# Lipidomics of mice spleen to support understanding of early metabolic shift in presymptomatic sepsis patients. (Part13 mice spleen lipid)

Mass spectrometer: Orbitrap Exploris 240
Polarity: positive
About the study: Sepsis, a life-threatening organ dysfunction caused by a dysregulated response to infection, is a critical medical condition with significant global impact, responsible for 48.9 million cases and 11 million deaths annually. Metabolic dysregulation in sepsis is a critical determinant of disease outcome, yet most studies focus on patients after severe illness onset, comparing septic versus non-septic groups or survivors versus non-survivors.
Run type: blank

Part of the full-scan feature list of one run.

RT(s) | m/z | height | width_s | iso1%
1025 | 792.572 | 5.5e4 | 3 | -
1025 | 775.689 | 5.3e4 | 10 | -
1025 | 866.817 | 1.5e5 | 8 | 69
1025 | 922.881 | 1.1e5 | 9 | 66
1025 | 836.623 | 6.3e4 | 11 | -
1026 | 871.774 | 8.4e4 | 6 | -
1026 | 772.566 | 7.3e4 | 7 | -
1026 | 806.590 | 6.3e4 | 3 | -
1026 | 477.302 | 6.1e4 | 22 | -
1026 | 623.804 | 5.8e4 | 8 | -
1027 | 788.577 | 7.3e4 | 22 | -
1027 | 835.617 | 8.1e4 | 9 | -
1028 | 661.495 | 5.4e4 | 22 | -
1029 | 864.634 | 5.9e4 | 5 | -
1029 | 914.347 | 5.6e4 | 18 | 104
1029 | 549.918 | 5.2e4 | 14 | -
1029 | 236.168 | 5.2e4 | 7 | -
1029 | 406.389 | 5.2e4 | 22 | -
1029 | 705.519 | 5.2e4 | 7 | -
1029 | 492.884 | 5.0e4 | 7 | -
1029 | 991.734 | 5.6e4 | 11 | -
1029 | 1008.731 | 5.5e4 | 14 | -
1030 | 672.527 | 5.5e4 | 16 | -
1030 | 741.545 | 5.5e4 | 7 | -
1030 | 728.534 | 5.3e4 | 5 | -
1031 | 817.944 | 1.1e5 | 13 | -
1031 | 1042.772 | 6.3e4 | 17 | -
1031 | 279.159 | 5.1e4 | 7 | -
1031 | 569.433 | 4.9e4 | 5 | -
1032 | 1101.314 | 5.3e4 | 29 | -
1032 | 408.368 | 1.1e5 | 276 | -
1032 | 614.409 | 5.9e4 | 44 | -
1032 | 587.868 | 5.5e4 | 14 | -
1032 | 212.143 | 4.9e4 | 47 | -
1033 | 836.623 | 9.8e4 | 40 | -
1033 | 820.602 | 6.8e4 | 22 | -
1033 | 488.301 | 6.0e4 | 33 | -
1033 | 256.300 | 5.5e4 | 118 | -
1034 | 908.864 | 1.7e5 | 5 | 40
1034 | 922.881 | 1.5e5 | 5 | 60
1034 | 743.678 | 6.2e4 | 8 | -
1034 | 585.443 | 5.7e4 | 10 | -
1034 | 300.202 | 5.4e4 | 65 | -
1034 | 686.203 | 5.2e4 | 13 | -
1034 | 516.374 | 5.0e4 | 20 | -
1034 | 901.761 | 1.5e5 | 4 | 61
1034 | 906.847 | 1.2e5 | 7 | 76
1034 | 772.567 | 6.0e4 | 6 | -
1034 | 743.546 | 5.8e4 | 5 | -
1034 | 1072.795 | 5.7e4 | 9 | -
1034 | 911.805 | 5.7e4 | 5 | -
1034 | 914.679 | 5.7e4 | 9 | -
1034 | 604.791 | 5.4e4 | 22 | -
1034 | 656.495 | 5.4e4 | 35 | -
1034 | 492.405 | 5.0e4 | 24 | -
1034 | 792.572 | 4.8e4 | 7 | -
1035 | 894.662 | 7.9e4 | 19 | -
1035 | 784.574 | 7.0e4 | 22 | -
1035 | 1043.273 | 6.3e4 | 38 | -
1035 | 844.618 | 6.2e4 | 6 | -
1035 | 636.981 | 5.6e4 | 15 | -
1035 | 952.703 | 5.4e4 | 9 | -
1036 | 933.694 | 7.6e4 | 31 | -
1036 | 777.578 | 7.3e4 | 3 | -
1036 | 551.345 | 5.7e4 | 11 | -
1036 | 1063.785 | 5.2e4 | 25 | -
1036 | 652.412 | 5.1e4 | 43 | -
1036 | 1071.791 | 4.9e4 | 23 | -
1036 | 796.583 | 6.7e4 | 16 | -
1036 | 825.771 | 6.2e4 | 3 | -
1036 | 760.057 | 5.5e4 | 11 | -
1037 | 557.348 | 5.5e4 | 58 | -
1038 | 848.627 | 5.1e4 | 4 | -
1038 | 895.852 | 7.1e4 | 6 | -
1038 | 780.570 | 6.5e4 | 9 | -
1038 | 571.429 | 6.0e4 | 4 | -
1038 | 311.930 | 5.2e4 | 21 | -
1038 | 691.507 | 5.1e4 | 10 | -
1038 | 906.258 | 4.9e4 | 5 | -
1038 | 466.374 | 4.8e4 | 18 | -
1039 | 798.596 | 1.0e5 | 34 | 74
1039 | 899.805 | 5.9e4 | 5 | 82
1039 | 663.167 | 5.7e4 | 15 | -
1040 | 623.804 | 6.5e4 | 53 | -
1040 | 956.710 | 6.3e4 | 17 | -
1040 | 1068.648 | 5.8e4 | 4 | -
1040 | 812.596 | 5.6e4 | 7 | -
1040 | 521.830 | 5.1e4 | 4 | -
1040 | 894.848 | 1.1e5 | 8 | -
1040 | 875.319 | 7.4e4 | 8 | -
1040 | 852.249 | 5.6e4 | 9 | -
1040 | 801.586 | 5.0e4 | 4 | -
1040 | 800.714 | 5.0e4 | 6 | -
1041 | 951.913 | 4.8e4 | 5 | -
1042 | 926.270 | 5.1e4 | 5 | -
1042 | 914.347 | 4.8e4 | 9 | -
1042 | 557.445 | 7.0e4 | 276 | -
1042 | 760.550 | 6.2e4 | 5 | -
1042 | 624.236 | 5.2e4 | 6 | -
1043 | 789.245 | 7.1e4 | 6 | -
1043 | 735.537 | 5.8e4 | 24 | -
1044 | 763.563 | 4.8e4 | 5 | -
1044 | 762.561 | 6.1e4 | 16 | -
1044 | 789.483 | 5.5e4 | 15 | -
1045 | 876.637 | 6.7e4 | 7 | -
1045 | 728.659 | 5.6e4 | 12 | -
1045 | 993.743 | 5.3e4 | 16 | -
1046 | 643.151 | 8.4e4 | 40 | -
1046 | 795.583 | 6.1e4 | 15 | -
1046 | 229.108 | 5.6e4 | 4 | -
1046 | 997.608 | 5.2e4 | 12 | -
1046 | 537.167 | 4.8e4 | 4 | -
1046 | 551.345 | 4.8e4 | 15 | -
1047 | 847.619 | 9.5e4 | 9 | -
1047 | 749.549 | 6.6e4 | 50 | -
1047 | 659.480 | 6.4e4 | 9 | -
1047 | 875.986 | 6.0e4 | 48 | -
1047 | 797.928 | 5.9e4 | 14 | -
1047 | 607.960 | 5.5e4 | 18 | -
1047 | 508.457 | 5.1e4 | 13 | -
1048 | 913.820 | 1.7e5 | 5 | 64
1048 | 929.794 | 9.1e4 | 3 | 85
1048 | 864.636 | 6.2e4 | 6 | -
1048 | 549.918 | 6.1e4 | 13 | -
1048 | 865.529 | 5.6e4 | 21 | -
1048 | 914.678 | 7.5e4 | 5 | -
1048 | 477.302 | 6.0e4 | 25 | -
1048 | 836.217 | 4.8e4 | 13 | -
1049 | 950.911 | 9.3e4 | 5 | 63
1049 | 934.879 | 6.9e4 | 6 | -
1049 | 636.981 | 6.4e4 | 11 | -
1049 | 714.527 | 5.8e4 | 8 | -
1049 | 674.504 | 5.0e4 | 25 | -
1050 | 806.594 | 6.7e4 | 14 | -
1050 | 719.535 | 6.6e4 | 7 | -
1050 | 808.593 | 6.3e4 | 5 | -
1050 | 786.702 | 5.1e4 | 5 | -
1050 | 705.520 | 4.9e4 | 14 | -
1050 | 820.276 | 4.8e4 | 11 | -
1050 | 701.860 | 9.5e4 | 43 | -
1050 | 972.724 | 6.3e4 | 5 | -
1050 | 447.118 | 5.2e4 | 40 | -
1051 | 760.057 | 6.5e4 | 7 | -
1051 | 661.495 | 6.3e4 | 12 | -
1051 | 631.393 | 5.7e4 | 68 | -
1051 | 909.555 | 5.0e4 | 28 | -
1051 | 569.433 | 4.9e4 | 4 | -
1051 | 659.515 | 4.9e4 | 25 | -
1051 | 352.898 | 4.8e4 | 38 | -
1052 | 788.578 | 6.2e4 | 4 | -
1052 | 403.353 | 6.1e4 | 45 | -
1052 | 775.066 | 5.6e4 | 5 | -
1052 | 369.429 | 5.3e4 | 55 | -
1052 | 799.589 | 5.0e4 | 5 | -
1052 | 927.836 | 7.1e4 | 5 | -
1052 | 687.507 | 6.9e4 | 41 | -
1052 | 985.730 | 6.7e4 | 9 | -
1052 | 743.546 | 5.8e4 | 7 | -
1052 | 700.521 | 5.5e4 | 7 | -
1052 | 595.371 | 5.2e4 | 21 | -
1052 | 746.260 | 5.0e4 | 5 | -
1052 | 488.396 | 5.0e4 | 13 | -
1053 | 835.222 | 5.2e4 | 19 | -
1054 | 922.879 | 1.4e5 | 7 | 61
1054 | 607.960 | 4.8e4 | 3 | -
1054 | 978.943 | 1.1e5 | 7 | 68
1054 | 782.580 | 6.4e4 | 26 | -
1055 | 791.589 | 8.9e4 | 26 | -
1055 | 780.573 | 6.7e4 | 7 | -
1055 | 784.574 | 6.6e4 | 11 | -
1055 | 1130.332 | 6.4e4 | 17 | -
1055 | 728.659 | 6.2e4 | 5 | -
1055 | 757.648 | 5.7e4 | 18 | -
1055 | 615.455 | 5.4e4 | 15 | -
1055 | 346.881 | 5.4e4 | 7 | -
1055 | 821.604 | 5.4e4 | 9 | -
1055 | 833.607 | 5.2e4 | 9 | -
1055 | 604.790 | 4.9e4 | 9 | -
1055 | 568.348 | 5.7e4 | 30 | -
1056 | 734.529 | 5.8e4 | 8 | -
1057 | 406.389 | 5.0e4 | 15 | -
1057 | 981.597 | 4.9e4 | 22 | -
1057 | 543.340 | 1.1e5 | 60 | -
1057 | 584.438 | 7.0e4 | 80 | -
1057 | 1101.316 | 6.8e4 | 21 | -
1057 | 834.615 | 6.5e4 | 12 | -
1057 | 1014.752 | 6.2e4 | 20 | -
1057 | 226.159 | 5.6e4 | 23 | -
1057 | 1041.635 | 5.4e4 | 9 | -
1057 | 779.575 | 5.1e4 | 4 | -
1057 | 436.261 | 5.0e4 | 26 | -
1058 | 792.572 | 5.2e4 | 10 | -
1058 | 430.389 | 4.8e4 | 13 | -
1059 | 820.602 | 7.1e4 | 7 | -
1059 | 914.680 | 7.0e4 | 3 | -
1059 | 1034.824 | 5.8e4 | 29 | -
1059 | 653.408 | 5.0e4 | 11 | -
1059 | 1068.647 | 4.9e4 | 33 | -
1059 | 607.458 | 7.6e4 | 27 | -
1059 | 743.545 | 6.3e4 | 5 | -
1059 | 604.456 | 6.1e4 | 38 | -
1059 | 731.036 | 5.9e4 | 11 | -
1059 | 311.930 | 5.1e4 | 33 | -
1059 | 587.868 | 4.8e4 | 13 | -
1060 | 521.829 | 5.2e4 | 8 | -
1061 | 832.606 | 5.7e4 | 7 | 82
1061 | 281.052 | 5.4e4 | 28 | -
1061 | 686.202 | 5.3e4 | 11 | -
1061 | 992.958 | 1.4e5 | 8 | 74
1061 | 941.852 | 8.3e4 | 7 | 75
1061 | 775.565 | 7.6e4 | 11 | -
1061 | 972.720 | 5.2e4 | 12 | -
1062 | 936.895 | 1.7e5 | 8 | 69
1062 | 856.636 | 9.7e4 | 57 | -
1062 | 494.442 | 7.7e4 | 242 | -
1062 | 385.179 | 5.2e4 | 14 | -
1062 | 691.506 | 4.9e4 | 11 | -
1063 | 836.958 | 9.2e4 | 34 | -
1063 | 776.574 | 7.3e4 | 20 | -
1063 | 852.250 | 6.0e4 | 33 | -
1063 | 673.494 | 5.6e4 | 32 | -
1063 | 719.537 | 5.6e4 | 10 | -
1063 | 607.960 | 5.5e4 | 3 | -
1063 | 663.166 | 4.9e4 | 11 | -
1063 | 821.604 | 7.0e4 | 11 | -
1063 | 584.359 | 6.3e4 | 26 | -
1063 | 766.564 | 6.1e4 | 6 | -
1063 | 469.296 | 5.4e4 | 37 | -
1064 | 617.467 | 7.9e4 | 109 | -
1064 | 760.058 | 7.1e4 | 7 | -
1064 | 834.226 | 6.3e4 | 17 | -
1064 | 659.481 | 5.9e4 | 34 | -
1065 | 716.520 | 8.5e4 | 53 | -
1065 | 767.563 | 6.8e4 | 19 | -
1065 | 205.086 | 5.6e4 | 7 | -
1065 | 529.332 | 5.1e4 | 7 | -
1065 | 840.625 | 5.9e4 | 11 | -
1065 | 705.520 | 5.8e4 | 10 | -
1066 | 950.911 | 1.2e5 | 7 | 78
1066 | 1006.974 | 1.0e5 | 7 | 68
1066 | 801.587 | 7.4e4 | 5 | -
1066 | 614.409 | 5.5e4 | 24 | -
1066 | 953.581 | 5.3e4 | 47 | -
1066 | 1071.792 | 5.1e4 | 9 | -
1067 | 762.560 | 7.8e4 | 7 | -
1067 | 788.681 | 6.7e4 | 36 | -
1067 | 894.661 | 6.7e4 | 12 | -
1067 | 488.301 | 6.4e4 | 56 | -
1067 | 955.867 | 6.3e4 | 6 | -
1067 | 755.222 | 5.0e4 | 7 | -
1067 | 1035.827 | 4.9e4 | 4 | -
1068 | 847.619 | 5.7e4 | 12 | -
1068 | 529.415 | 5.2e4 | 15 | -
1069 | 229.108 | 5.8e4 | 9 | -
1069 | 251.185 | 5.3e4 | 12 | -
1069 | 780.571 | 5.1e4 | 10 | -
1069 | 933.693 | 7.2e4 | 7 | -
1069 | 770.564 | 6.3e4 | 6 | -
1069 | 732.447 | 5.5e4 | 27 | -
1069 | 972.389 | 5.4e4 | 5 | -
1069 | 855.970 | 5.1e4 | 9 | -
1070 | 665.461 | 7.5e4 | 70 | -
1070 | 604.791 | 6.2e4 | 12 | -
1070 | 615.454 | 6.1e4 | 7 | -
1070 | 848.627 | 5.8e4 | 4 | -
1070 | 541.450 | 5.5e4 | 24 | -
1071 | 803.589 | 8.7e4 | 45 | -
1071 | 898.666 | 8.5e4 | 48 | -
1071 | 521.829 | 7.0e4 | 20 | -
1071 | 1013.750 | 7.0e4 | 69 | -
1072 | 624.138 | 7.3e4 | 70 | -
1072 | 914.676 | 5.6e4 | 15 | -
1072 | 659.514 | 5.2e4 | 10 | -
1073 | 700.520 | 6.4e4 | 10 | -
1073 | 895.334 | 5.1e4 | 9 | -
1073 | 789.576 | 1.2e5 | 15 | -
1073 | 798.925 | 6.1e4 | 4 | -
1073 | 672.241 | 6.0e4 | 31 | -
1073 | 926.271 | 5.0e4 | 7 | -
1074 | 964.925 | 9.8e4 | 7 | 71
1074 | 772.569 | 7.5e4 | 24 | -
1074 | 585.109 | 6.3e4 | 11 | -
1074 | 447.118 | 5.7e4 | 36 | -
1074 | 757.648 | 5.5e4 | 3 | -
1074 | 571.428 | 5.4e4 | 7 | -
1074 | 666.687 | 5.4e4 | 22 | -
1075 | 733.547 | 9.6e4 | 17 | -
1075 | 832.606 | 9.2e4 | 14 | 50
1075 | 1020.989 | 9.0e4 | 7 | 77
1075 | 851.253 | 5.6e4 | 19 | -
1075 | 746.259 | 5.0e4 | 24 | -
1075 | 611.628 | 4.8e4 | 17 | -
1075 | 875.985 | 6.7e4 | 13 | -
1075 | 776.573 | 6.7e4 | 34 | -
1075 | 760.056 | 5.3e4 | 5 | 140
1075 | 593.442 | 5.1e4 | 14 | -
1076 | 782.581 | 7.1e4 | 11 | -
1076 | 710.520 | 5.5e4 | 6 | -
1077 | 820.602 | 8.2e4 | 11 | -
1077 | 402.358 | 7.2e4 | 18 | -
1077 | 1024.621 | 6.9e4 | 163 | -
1077 | 792.572 | 5.3e4 | 9 | -
1077 | 658.478 | 5.0e4 | 10 | -
1077 | 578.437 | 6.7e4 | 30 | -
1077 | 978.943 | 5.7e4 | 6 | 90
1077 | 991.733 | 5.2e4 | 4 | -
1077 | 1035.005 | 4.8e4 | 5 | -
1077 | 726.031 | 4.8e4 | 5 | 136
1078 | 636.980 | 8.5e4 | 20 | -
1078 | 488.396 | 6.6e4 | 118 | -
1078 | 749.549 | 5.7e4 | 5 | -
1078 | 672.527 | 5.5e4 | 61 | -
1078 | 1041.633 | 5.1e4 | 9 | -
1078 | 653.408 | 4.8e4 | 12 | -
1079 | 818.594 | 9.6e4 | 53 | -
1079 | 848.628 | 7.8e4 | 14 | -
1079 | 497.424 | 6.0e4 | 38 | -
1079 | 534.283 | 5.1e4 | 46 | -
1079 | 1101.315 | 6.4e4 | 19 | -
1079 | 875.318 | 6.3e4 | 10 | -
1079 | 1091.744 | 6.2e4 | 48 | -
1079 | 819.278 | 5.0e4 | 6 | -
1079 | 226.159 | 4.8e4 | 35 | -
1079 | 965.712 | 4.8e4 | 7 | -
1080 | 933.693 | 8.4e4 | 18 | -
1080 | 1043.773 | 6.9e4 | 24 | -
1080 | 705.521 | 5.8e4 | 6 | -
1080 | 590.551 | 5.6e4 | 17 | -
1081 | 675.508 | 5.2e4 | 7 | -
1081 | 705.213 | 6.0e4 | 76 | -
1081 | 604.456 | 5.0e4 | 7 | -
1082 | 788.681 | 6.5e4 | 28 | -
1082 | 864.635 | 6.2e4 | 5 | -
1082 | 569.420 | 5.6e4 | 11 | -
1082 | 1100.813 | 5.4e4 | 9 | -
1083 | 757.556 | 5.5e4 | 21 | -
1083 | 757.648 | 5.0e4 | 7 | -
1083 | 425.364 | 4.8e4 | 6 | -
1083 | 430.389 | 4.8e4 | 10 | -
1083 | 894.662 | 6.1e4 | 15 | -
1083 | 585.443 | 5.6e4 | 5 | -
1083 | 934.029 | 5.4e4 | 13 | -
1084 | 571.430 | 5.9e4 | 9 | -
1084 | 953.582 | 5.9e4 | 20 | -
1084 | 663.166 | 5.9e4 | 9 | -
1084 | 920.558 | 5.5e4 | 49 | -
1084 | 570.423 | 4.9e4 | 11 | -
1084 | 803.589 | 8.0e4 | 5 | -
1084 | 836.621 | 7.9e4 | 22 | -
1084 | 1042.770 | 7.2e4 | 63 | -
1084 | 1076.764 | 6.6e4 | 177 | -
1084 | 914.347 | 6.2e4 | 16 | -
1084 | 956.708 | 5.4e4 | 22 | -
1084 | 508.457 | 5.3e4 | 25 | -
1084 | 537.167 | 4.9e4 | 42 | -
1084 | 1021.701 | 4.8e4 | 9 | -
1085 | 876.641 | 7.7e4 | 5 | -
1086 | 775.565 | 7.3e4 | 24 | -
1086 | 687.507 | 6.9e4 | 13 | -
1086 | 800.716 | 6.8e4 | 63 | -
1086 | 779.579 | 6.6e4 | 18 | -
1086 | 788.578 | 6.1e4 | 9 | 136
1086 | 799.589 | 5.9e4 | 5 | -
1086 | 992.959 | 5.4e4 | 6 | -
1086 | 835.617 | 5.2e4 | 11 | -
1087 | 447.904 | 5.3e4 | 26 | -
1087 | 806.591 | 5.0e4 | 7 | -
1087 | 749.549 | 8.3e4 | 11 | -
1087 | 795.584 | 6.1e4 | 20 | -
1087 | 1188.377 | 5.0e4 | 3 | -
1088 | 491.309 | 5.1e4 | 14 | -
1088 | 587.868 | 5.1e4 | 10 | -
1088 | 298.347 | 5.0e4 | 24 | -
1088 | 791.589 | 8.6e4 | 50 | -
1088 | 784.573 | 7.6e4 | 5 | -
1088 | 834.226 | 5.5e4 | 20 | -
1088 | 607.959 | 5.3e4 | 10 | -
1089 | 772.566 | 8.8e4 | 13 | -
1089 | 565.855 | 6.5e4 | 103 | -
1089 | 631.393 | 6.4e4 | 8 | -
1089 | 792.575 | 6.2e4 | 3 | -
1089 | 746.259 | 5.1e4 | 12 | -
1089 | 835.224 | 4.9e4 | 12 | -
1090 | 796.583 | 6.7e4 | 11 | -
1091 | 549.918 | 5.6e4 | 12 | -
1091 | 876.640 | 5.3e4 | 3 | -
1092 | 623.804 | 6.8e4 | 7 | -
1092 | 993.742 | 6.7e4 | 57 | -
1092 | 598.222 | 6.1e4 | 36 | -
1092 | 862.623 | 6.0e4 | 5 | -
1092 | 983.716 | 5.8e4 | 16 | -
1092 | 666.687 | 5.6e4 | 33 | -
1092 | 406.389 | 5.3e4 | 24 | -
1092 | 909.555 | 5.2e4 | 27 | -
1092 | 498.901 | 4.8e4 | 22 | -
1092 | 700.519 | 4.8e4 | 4 | -
1092 | 914.678 | 6.0e4 | 17 | -
1092 | 731.036 | 5.3e4 | 5 | -
1092 | 579.362 | 4.9e4 | 9 | -
1093 | 614.409 | 6.3e4 | 24 | -
